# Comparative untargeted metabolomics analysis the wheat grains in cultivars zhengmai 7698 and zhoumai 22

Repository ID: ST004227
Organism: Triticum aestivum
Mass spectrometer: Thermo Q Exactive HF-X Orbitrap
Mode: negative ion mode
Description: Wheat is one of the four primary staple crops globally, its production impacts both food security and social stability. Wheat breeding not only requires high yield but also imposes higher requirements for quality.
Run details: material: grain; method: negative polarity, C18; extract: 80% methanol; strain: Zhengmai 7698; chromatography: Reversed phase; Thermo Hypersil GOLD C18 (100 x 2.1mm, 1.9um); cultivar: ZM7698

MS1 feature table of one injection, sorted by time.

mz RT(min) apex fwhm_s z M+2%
373.0451 9.21 3.1e6 6 1 -
224.0270 9.21 3.1e6 6 - -
564.0758 9.21 3.1e6 8 1 -
504.5139 9.21 2.1e6 5 - -
608.3578 9.21 2.0e6 6 1 -
447.0640 9.21 1.8e6 4 1 -
531.3169 9.21 1.7e6 5 - -
504.0945 9.21 1.7e6 6 1 -
664.2802 9.21 1.5e6 7 - -
343.1890 9.21 1.4e6 5 - -
1287.6240 9.22 7.3e6 6 1 24
165.0400 9.22 6.0e6 13 - -
1355.6112 9.22 4.8e6 6 - -
299.0261 9.22 3.3e6 7 - -
572.2967 9.22 3.3e6 8 - -
157.0109 9.22 2.7e6 240 - -
225.0248 9.22 2.5e6 6 - -
565.3865 9.22 1.8e6 8 - -
605.3547 9.22 1.7e6 5 - -
275.2018 9.22 1.4e6 8 - -
563.3806 9.22 1.3e6 4 - -
652.5887 9.22 1.0e6 6 - -
149.0085 9.23 3.9e6 12 - -
1423.5995 9.23 3.2e6 6 1 24
564.3981 9.23 2.9e6 5 - -
714.5500 9.23 2.7e6 14 - -
313.0785 9.23 2.6e6 6 - -
1233.8394 9.23 2.3e6 11 1 -
297.0470 9.23 2.0e6 8 - -
1491.5858 9.23 1.3e6 7 1 -
240.0587 9.23 1.3e6 8 - -
581.1403 9.23 1.3e6 5 - -
473.2904 9.23 1.2e6 6 - -
758.2641 9.23 1.2e6 8 - -
241.0564 9.23 1.0e6 6 - -
1357.6161 9.23 1.0e6 6 - -
904.2683 9.24 8.0e6 9 1 -
725.3970 9.24 6.4e6 5 1 12
816.6213 9.24 5.9e6 15 1 -
972.2555 9.24 5.5e6 10 1 14
